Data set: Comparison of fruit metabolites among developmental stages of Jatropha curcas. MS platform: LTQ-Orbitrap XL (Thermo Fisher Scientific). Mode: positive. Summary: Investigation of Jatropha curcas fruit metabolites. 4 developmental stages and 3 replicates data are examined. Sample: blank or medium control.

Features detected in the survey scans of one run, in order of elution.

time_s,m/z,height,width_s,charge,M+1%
2388,273.188,3.9e4,118,-,-
2389,328.248,7.5e4,21,-,-
2389,235.186,6.5e4,104,-,-
2389,235.174,6.5e4,24,-,-
2389,283.227,2.4e4,19,-,-
2389,356.280,2.0e4,14,-,-
2389,342.264,2.0e4,22,-,-
2389,810.383,1.8e4,12,-,-
2389,376.026,1.7e4,19,-,-
2389,347.298,1.7e4,93,-,-
2391,343.230,3.8e4,24,-,-
2391,349.177,3.2e4,21,-,-
2393,380.231,2.0e4,73,-,-
2394,345.273,7.1e4,63,-,-
2394,301.219,4.8e4,53,-,-
2394,378.044,2.6e4,42,-,-
2394,219.196,2.2e4,14,-,-
2396,283.209,2.8e4,127,-,-
2396,383.251,2.4e4,38,-,-
2396,197.190,2.3e4,20,-,-
2398,235.176,6.3e4,52,-,-
2400,343.258,6.1e4,8,-,-
2400,253.180,2.8e4,27,-,-
2400,341.243,2.7e4,27,-,-
2400,991.552,2.4e4,28,-,-
2400,107.070,1.8e4,46,-,-
2401,257.211,2.7e4,23,-,-
2401,172.153,1.9e4,83,-,-
2403,343.274,6.8e4,25,1,29
2403,401.230,2.8e4,27,-,-
2405,990.550,3.5e4,28,2,101
2405,191.179,2.0e4,23,-,-
2405,231.195,1.9e4,17,-,-
2405,380.231,1.8e4,22,-,-
2406,326.305,5.2e4,44,1,23
2406,228.615,2.2e4,33,-,-
2406,736.558,1.7e4,10,-,-
2406,1033.537,1.7e4,39,-,-
2408,343.277,4.4e4,28,-,-
2408,392.319,3.6e4,28,-,-
2408,343.281,1.9e4,44,-,-
2408,199.108,1.7e4,13,-,-
2408,134.063,1.6e4,74,-,-
2409,406.335,2.2e4,35,-,-
2411,429.240,7.3e4,33,1,26
2411,349.198,4.9e4,15,1,21
2411,344.243,4.1e4,23,-,-
2411,365.172,2.9e4,17,-,-
2413,220.629,4.3e4,35,-,-
2413,309.206,3.7e4,13,-,-
2413,478.293,2.6e4,25,-,-
2414,371.327,3.3e4,18,-,-
2414,535.605,2.8e4,52,-,-
2416,111.117,6.8e4,15,-,-
2416,376.305,2.1e4,28,-,-
2416,361.267,1.7e4,61,-,-
2418,469.233,4.4e4,35,-,-
2418,546.613,3.4e4,77,-,-
2418,336.261,2.9e4,22,-,-
2419,272.212,6.6e4,121,-,-
2419,465.280,3.5e4,25,-,-
2419,810.883,1.9e4,39,-,-
2419,243.195,1.7e4,83,-,-
2421,345.273,5.7e4,8,-,-
2421,485.206,2.0e4,32,-,-
2421,251.164,1.9e4,10,-,-
2421,385.288,1.7e4,14,-,-
2425,201.185,2.2e4,25,-,-
2425,359.243,2.0e4,36,-,-
2426,183.174,3.8e4,17,-,-
2426,310.235,2.4e4,10,-,-
2428,745.502,4.2e4,433,-,-
2428,374.363,2.3e4,25,-,-
2428,223.169,1.7e4,37,-,-
2430,286.310,6.6e4,20,1,25
2430,269.193,1.7e4,57,-,-
2431,348.256,2.3e4,22,-,-
2431,185.154,1.7e4,61,-,-
2433,329.278,1.8e4,83,-,-
2433,608.268,1.7e4,45,-,-
2435,235.176,4.6e4,13,-,-
2435,398.399,4.5e4,12,-,-
2435,353.211,2.9e4,19,-,-
2435,346.331,2.3e4,22,-,-
2435,385.274,1.6e4,54,-,-
2436,314.222,2.8e4,19,-,-
2436,429.207,2.8e4,29,-,-
2436,235.192,2.5e4,34,-,-
2436,235.191,2.2e4,44,-,-
2436,466.264,1.7e4,29,-,-
2436,282.021,1.7e4,35,-,-
2438,534.936,4.9e4,8,-,-
2438,345.246,3.1e4,34,-,-
2438,309.004,1.6e4,17,-,-
2441,465.261,5.3e4,37,-,-
2441,214.134,2.8e4,17,-,-
2441,518.324,1.8e4,22,-,-
2443,235.185,6.1e4,56,1,19
2443,483.272,3.8e4,29,-,-
2443,378.295,2.1e4,53,-,-
2446,343.230,3.7e4,19,-,-
2446,251.128,3.1e4,10,-,-
2446,351.193,2.8e4,27,-,-
2446,552.355,2.5e4,19,-,-
2446,415.448,2.3e4,39,-,-
2446,570.827,1.9e4,44,-,-
2446,169.159,1.8e4,15,-,-
2446,336.301,1.6e4,54,-,-
2448,235.187,4.3e4,10,-,-
2448,412.415,2.0e4,15,-,-
2448,212.631,2.0e4,66,-,-
2448,199.108,1.9e4,31,-,-
2450,577.155,1.7e4,139,-,-
2450,307.990,1.6e4,38,-,-
2452,235.172,2.4e4,10,-,-
2452,360.150,2.2e4,164,-,-
2452,546.946,1.8e4,27,-,-
2452,753.476,1.7e4,14,-,-
2453,335.219,7.4e4,31,-,-
2453,390.267,7.2e4,19,-,-
2453,478.293,2.8e4,24,-,-
2453,497.310,1.9e4,22,-,-
2455,256.227,7.4e4,24,1,14
2455,532.348,3.7e4,10,-,-
2457,360.274,1.8e4,28,-,-
2458,398.241,2.9e4,26,-,-
2458,749.415,1.8e4,35,-,-
2460,784.451,1.7e4,31,-,-
2460,314.284,1.6e4,24,-,-
2462,413.212,5.1e4,29,-,-
2462,220.629,2.0e4,37,-,-
2464,235.176,5.0e4,7,-,-
2464,755.493,2.8e4,24,-,-
2464,309.987,1.8e4,89,-,-
2467,235.175,5.8e4,19,-,-
2467,235.169,2.8e4,32,-,-
2467,179.064,1.8e4,93,-,-
2470,711.428,2.5e4,40,-,-
2470,258.206,1.9e4,19,-,-
2472,822.409,1.7e4,132,-,-
2477,227.201,6.5e4,25,-,-
2477,605.550,2.1e4,57,-,-
2479,341.243,3.5e4,27,-,-
2479,588.381,3.0e4,40,-,-
2479,381.250,2.6e4,29,-,-
2479,518.339,2.3e4,35,-,-
2479,329.278,2.0e4,35,-,-
2479,381.231,1.9e4,37,-,-
2479,608.268,1.6e4,81,-,-
2481,354.319,6.3e4,186,-,-
2481,812.921,2.1e4,66,-,-
2481,198.932,2.0e4,40,-,-
2481,341.260,1.8e4,67,-,-
2481,378.295,1.8e4,11,-,-
2481,312.225,1.7e4,54,-,-
2481,657.376,1.6e4,22,-,-
2483,715.380,3.2e4,32,1,36
2483,342.264,2.8e4,14,-,-
2485,349.178,6.7e4,15,-,-
2485,710.424,5.5e4,42,-,-
2485,675.387,4.5e4,45,1,30
2485,356.280,2.8e4,16,-,-
2485,229.141,1.8e4,117,-,-
2488,370.235,2.3e4,11,-,-
2490,315.093,3.5e4,13,-,-
2490,224.063,2.3e4,14,-,-
2490,509.279,1.9e4,50,-,-
2492,202.123,1.7e4,93,-,-
2494,306.264,7.1e4,14,-,-
2495,398.288,6.8e4,15,-,-
2495,376.306,6.2e4,15,1,23
2495,345.269,2.1e4,22,-,-
2495,420.332,2.0e4,11,-,-
2495,442.314,1.6e4,11,-,-
2497,343.255,3.1e4,14,-,-
2499,345.273,3.7e4,32,-,-
2500,408.333,3.2e4,20,-,-
2500,198.929,1.8e4,19,-,-
2502,762.529,4.0e4,493,-,-
2502,751.549,4.0e4,312,-,-
2502,286.238,2.1e4,26,-,-
2502,303.063,1.9e4,10,-,-
2505,413.287,2.8e4,24,-,-
2507,315.253,1.6e4,132,-,-
2509,381.250,4.1e4,8,-,-
2509,235.191,2.3e4,20,-,-
2509,267.232,2.3e4,44,-,-
2509,235.171,2.2e4,23,-,-
2509,312.362,2.2e4,19,-,-
2509,810.383,1.8e4,56,-,-
2509,399.225,1.7e4,33,-,-
2509,234.162,1.6e4,14,-,-
2510,265.216,1.8e4,114,-,-
2512,343.258,6.1e4,97,-,-
2512,341.243,4.1e4,7,-,-
2512,354.285,3.2e4,14,-,-
2514,341.240,2.7e4,42,-,-
2514,227.607,2.3e4,47,-,-
2514,199.108,2.0e4,49,-,-
2514,439.285,2.0e4,145,-,-
